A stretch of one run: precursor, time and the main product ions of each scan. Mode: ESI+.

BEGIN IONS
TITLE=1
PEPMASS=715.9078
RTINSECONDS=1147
270.279 4
287.273 4
294.278 4
304.299 44
305.302 10
348.325 28
349.329 5
556.543 58
557.547 21
558.552 4
572.538 5
573.543 4
574.554 100
575.556 34
576.562 10
654.520 5
655.526 4
697.562 10
END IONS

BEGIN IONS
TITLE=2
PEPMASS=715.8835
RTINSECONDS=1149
270.279 2
287.272 5
294.279 6
304.299 32
305.302 9
348.325 23
349.329 5
556.543 45
557.547 21
558.550 5
572.538 3
573.543 3
574.554 100
575.557 35
576.558 9
654.517 5
697.564 7
698.565 3
END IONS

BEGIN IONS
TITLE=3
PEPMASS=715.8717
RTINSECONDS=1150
270.279 3
287.271 3
294.278 3
304.300 34
305.302 6
348.326 25
349.329 8
556.543 52
557.546 20
558.548 4
572.538 4
574.554 100
575.557 37
576.559 9
622.512 2
654.520 6
697.560 5
698.567 3
END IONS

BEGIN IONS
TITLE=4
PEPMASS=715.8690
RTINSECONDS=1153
270.279 2
287.272 7
294.278 3
304.299 35
305.302 8
348.325 28
349.328 7
556.543 51
557.546 20
558.551 5
572.538 3
574.554 100
575.557 33
576.559 11
622.517 3
654.519 4
697.560 6
698.567 4
END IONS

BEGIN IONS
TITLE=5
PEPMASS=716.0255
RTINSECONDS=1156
270.279 4
287.274 7
294.277 4
304.300 41
305.303 8
348.325 31
349.329 6
556.544 62
557.547 26
558.551 6
572.538 3
574.554 100
575.557 47
576.560 10
577.557 3
654.520 6
655.521 4
697.562 8
END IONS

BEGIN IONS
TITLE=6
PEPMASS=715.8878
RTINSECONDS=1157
287.273 6
294.280 2
304.300 29
305.302 6
348.326 17
349.328 7
556.543 44
557.547 19
558.547 4
572.537 2
574.554 100
575.557 30
576.561 9
654.518 4
655.521 2
697.562 8
END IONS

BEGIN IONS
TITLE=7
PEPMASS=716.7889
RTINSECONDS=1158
270.277 3
287.273 3
304.299 38
305.302 8
348.324 25
349.328 9
556.543 56
557.546 25
558.551 6
572.538 3
574.554 100
575.557 47
576.560 11
577.557 3
654.520 7
655.522 5
697.558 8
698.566 3
END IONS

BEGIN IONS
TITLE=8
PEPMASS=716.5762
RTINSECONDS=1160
287.272 7
294.279 4
304.300 45
305.302 10
348.325 34
349.328 11
556.544 56
557.545 28
558.549 6
572.540 4
573.541 3
574.554 100
575.557 44
576.559 10
577.560 3
654.522 6
697.561 8
698.561 3
END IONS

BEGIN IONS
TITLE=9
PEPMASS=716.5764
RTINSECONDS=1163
287.271 5
294.279 4
304.299 28
305.302 13
348.325 22
349.328 7
556.543 49
557.547 22
558.551 5
572.537 3
574.553 100
575.505 4
575.557 47
576.560 9
654.522 5
697.562 7
698.565 3
716.574 3
END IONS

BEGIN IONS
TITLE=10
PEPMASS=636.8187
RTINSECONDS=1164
155.182 6
269.284 100
270.288 16
285.277 34
286.279 10
337.273 17
338.277 16
365.242 9
383.255 19
495.479 6
495.513 11
497.517 5
593.488 72
594.490 23
595.488 6
599.502 8
600.504 6
622.517 6
END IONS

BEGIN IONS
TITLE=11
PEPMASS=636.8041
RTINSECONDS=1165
211.241 5
241.252 8
269.284 100
270.285 21
285.278 25
286.284 6
337.271 16
365.242 11
366.250 5
383.255 18
384.257 7
495.513 6
496.513 7
593.487 61
594.490 18
595.494 6
599.499 8
622.515 9
END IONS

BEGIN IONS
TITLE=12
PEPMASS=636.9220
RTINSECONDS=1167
180.041 6
211.242 8
241.252 12
269.284 100
270.287 23
285.278 39
286.283 10
299.296 7
337.274 23
338.275 6
365.243 7
383.255 29
384.255 5
495.511 14
496.512 7
593.488 65
594.492 31
595.496 6
END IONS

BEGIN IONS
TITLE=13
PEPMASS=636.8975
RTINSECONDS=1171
211.242 6
241.254 8
269.283 100
270.287 23
271.287 5
285.279 34
286.282 9
337.273 24
338.276 7
365.244 12
383.254 20
384.257 6
495.511 11
496.517 4
507.404 6
593.489 57
594.491 25
595.494 5
END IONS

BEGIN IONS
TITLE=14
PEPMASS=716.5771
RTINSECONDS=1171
262.254 5
269.284 6
270.280 4
294.281 5
304.299 38
305.303 10
339.289 7
348.326 23
349.329 6
556.542 51
557.547 28
574.554 100
575.498 9
575.557 45
576.562 12
593.489 6
654.519 7
697.559 8
END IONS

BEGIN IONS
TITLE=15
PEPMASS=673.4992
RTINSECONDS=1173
335.218 6
339.285 5
340.292 4
505.383 3
535.429 3
535.503 4
622.512 3
636.530 16
637.529 8
653.440 4
668.547 4
670.464 3
671.483 8
673.500 100
END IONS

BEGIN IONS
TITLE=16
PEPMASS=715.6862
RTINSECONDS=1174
250.253 7
262.252 92
263.256 17
280.262 13
304.300 50
305.303 17
339.287 9
348.325 29
516.474 17
517.479 11
534.485 21
535.489 8
556.543 55
557.545 20
574.554 100
575.557 43
576.560 11
696.536 8
END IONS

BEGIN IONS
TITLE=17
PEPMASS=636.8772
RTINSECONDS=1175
180.042 8
211.241 8
241.254 9
269.284 100
270.287 26
271.291 8
285.279 28
286.283 10
337.272 10
338.276 5
365.243 10
383.254 33
384.257 6
495.509 6
496.513 5
593.488 61
594.492 30
595.493 6
END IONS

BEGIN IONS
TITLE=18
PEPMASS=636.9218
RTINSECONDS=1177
173.022 4
211.241 5
241.252 5
269.283 100
270.287 31
285.279 32
286.282 8
293.208 5
337.274 4
365.245 13
383.254 24
384.258 7
495.509 13
496.516 7
593.489 61
594.492 30
595.491 6
622.512 5
END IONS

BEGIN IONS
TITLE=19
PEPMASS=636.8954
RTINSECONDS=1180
173.021 4
211.243 11
227.234 3
241.252 5
269.283 100
270.286 23
285.278 38
286.282 7
293.213 4
335.254 3
365.244 14
367.246 5
383.255 21
384.258 6
495.515 9
593.488 55
594.490 25
595.490 4
END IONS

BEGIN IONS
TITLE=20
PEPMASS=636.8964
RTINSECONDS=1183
180.043 3
211.241 10
241.253 8
269.284 100
270.286 20
285.278 41
286.282 9
287.295 3
313.274 3
365.243 9
383.254 24
384.257 8
495.512 13
496.515 6
593.489 61
594.493 24
595.494 6
622.516 3
END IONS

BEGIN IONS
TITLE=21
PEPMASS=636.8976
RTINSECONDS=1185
211.243 8
212.245 3
227.237 5
241.251 7
269.284 100
270.286 27
275.196 3
285.278 33
286.283 11
365.242 6
366.248 3
383.254 25
384.258 5
495.511 11
496.516 6
593.489 64
594.492 31
595.499 5
END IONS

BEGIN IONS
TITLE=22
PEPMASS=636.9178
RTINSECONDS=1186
173.022 5
180.040 4
211.242 9
267.266 4
269.283 100
270.286 24
275.198 4
285.278 40
286.282 7
365.245 7
366.247 5
383.255 29
384.259 7
495.511 9
496.515 10
593.489 83
594.491 31
595.493 13
END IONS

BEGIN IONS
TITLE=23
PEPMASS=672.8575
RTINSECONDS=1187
269.285 7
278.247 6
285.282 6
306.281 9
531.475 100
532.479 32
533.482 13
535.505 5
593.487 9
END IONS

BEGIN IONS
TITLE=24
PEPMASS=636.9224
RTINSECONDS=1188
173.022 3
180.042 4
211.242 8
241.252 5
242.256 3
269.283 100
270.287 21
285.278 26
286.283 7
365.244 8
366.246 3
383.255 21
384.257 3
495.512 6
496.515 4
593.488 56
594.490 21
595.492 5
END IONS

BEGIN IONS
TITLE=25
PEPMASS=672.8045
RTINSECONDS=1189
227.128 4
269.283 13
270.288 3
277.215 4
278.250 6
279.267 7
306.279 4
339.289 4
351.251 4
395.255 3
467.365 3
495.511 4
531.475 100
532.479 32
533.482 10
593.487 7
636.530 4
END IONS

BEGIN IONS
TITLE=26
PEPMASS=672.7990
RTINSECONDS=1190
277.216 4
278.247 11
279.269 4
313.272 5
335.218 5
351.253 5
395.249 4
439.377 5
511.393 5
531.475 100
532.479 51
533.479 12
636.529 15
637.530 10
648.509 4
END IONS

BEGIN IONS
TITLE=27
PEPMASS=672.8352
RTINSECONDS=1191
227.128 6
278.246 10
313.274 4
341.306 4
395.255 5
439.376 3
511.395 4
531.475 100
532.479 37
533.484 8
631.496 4
636.532 17
637.536 10
END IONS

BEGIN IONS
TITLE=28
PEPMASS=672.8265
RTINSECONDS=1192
227.128 6
277.217 4
278.246 7
306.279 5
333.205 4
341.303 3
389.231 3
531.475 100
532.478 44
533.486 11
534.487 3
582.395 4
END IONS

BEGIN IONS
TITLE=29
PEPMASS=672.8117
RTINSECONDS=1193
227.126 4
278.248 10
306.281 4
333.205 3
341.303 4
351.245 4
531.475 100
532.479 42
533.483 10
631.495 4
636.530 28
637.532 6
638.537 7
END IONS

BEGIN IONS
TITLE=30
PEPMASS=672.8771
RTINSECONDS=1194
173.021 4
227.128 4
279.263 3
306.279 4
335.225 5
339.288 3
531.475 100
532.477 26
533.482 6
636.529 15
637.536 6
END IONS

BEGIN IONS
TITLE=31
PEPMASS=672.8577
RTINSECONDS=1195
227.126 4
335.217 4
531.474 100
532.479 40
533.481 9
534.484 6
636.531 20
637.536 6
638.533 6
END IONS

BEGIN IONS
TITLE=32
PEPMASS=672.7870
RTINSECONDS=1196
278.247 7
279.250 5
279.265 5
306.279 4
395.255 5
531.476 100
532.477 35
533.484 9
636.529 23
637.532 5
END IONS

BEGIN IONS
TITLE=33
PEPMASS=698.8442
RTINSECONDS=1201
279.267 5
304.263 9
556.510 6
557.491 100
558.493 58
559.502 19
560.539 14
561.521 5
636.533 18
637.533 15
END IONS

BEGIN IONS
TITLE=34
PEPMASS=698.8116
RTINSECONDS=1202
279.267 5
304.263 8
306.278 11
332.288 5
542.525 7
556.507 8
557.491 100
558.496 42
559.499 10
560.536 5
636.532 20
637.531 8
672.492 9
673.493 5
END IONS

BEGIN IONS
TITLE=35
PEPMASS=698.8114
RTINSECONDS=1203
279.266 5
556.502 7
557.490 100
558.494 42
559.500 18
560.505 4
636.526 18
637.534 6
END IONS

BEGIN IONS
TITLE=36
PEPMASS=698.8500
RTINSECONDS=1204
279.268 11
304.262 9
556.506 11
557.491 100
558.494 41
559.496 17
561.523 6
636.528 20
637.532 9
END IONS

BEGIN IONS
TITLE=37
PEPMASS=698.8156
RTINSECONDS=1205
304.262 11
538.499 7
557.491 100
558.495 45
559.500 9
561.525 5
633.496 6
636.533 13
637.535 7
END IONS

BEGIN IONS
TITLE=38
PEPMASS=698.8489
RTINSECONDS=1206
304.262 10
395.252 5
556.506 10
557.492 100
558.493 51
559.506 10
560.504 5
560.532 6
561.522 6
636.531 31
637.540 7
END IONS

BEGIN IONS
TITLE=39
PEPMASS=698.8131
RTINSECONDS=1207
267.267 8
304.264 10
413.325 7
438.297 6
556.507 13
557.491 100
558.495 40
559.502 10
560.505 8
560.535 6
561.519 9
636.532 18
637.531 10
END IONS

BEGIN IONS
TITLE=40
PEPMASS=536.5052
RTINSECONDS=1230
221.084 20
223.063 10
281.051 100
282.051 18
283.049 14
299.061 30
300.062 9
326.965 29
327.965 12
341.016 18
343.016 8
359.027 8
415.036 48
416.036 21
417.034 11
503.108 9
533.451 30
534.454 14
END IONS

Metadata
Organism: Sorangium cellulosum
Instrument: maXis 4G
Preparation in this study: Culture extracts (pools of three biological replicates) and medium blank extracts; LC-MS on maXis 4G qTOF, auto-MS2 versus SPL-MS2 acquisition.
Study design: Method development for SPL-MS2, a data acquisition approach for LC-MS2 of myxobacterial extracts, compared with standard auto-MS2. Two Sorangium cellulosum strains were grown in several media, and extracts pooled from three biological replicates were measured in technical triplicate, together with medium blanks.
Extract: culture extract
Medium: A medium
Strain: So ceGT47
Method: SPL-MS2
Title: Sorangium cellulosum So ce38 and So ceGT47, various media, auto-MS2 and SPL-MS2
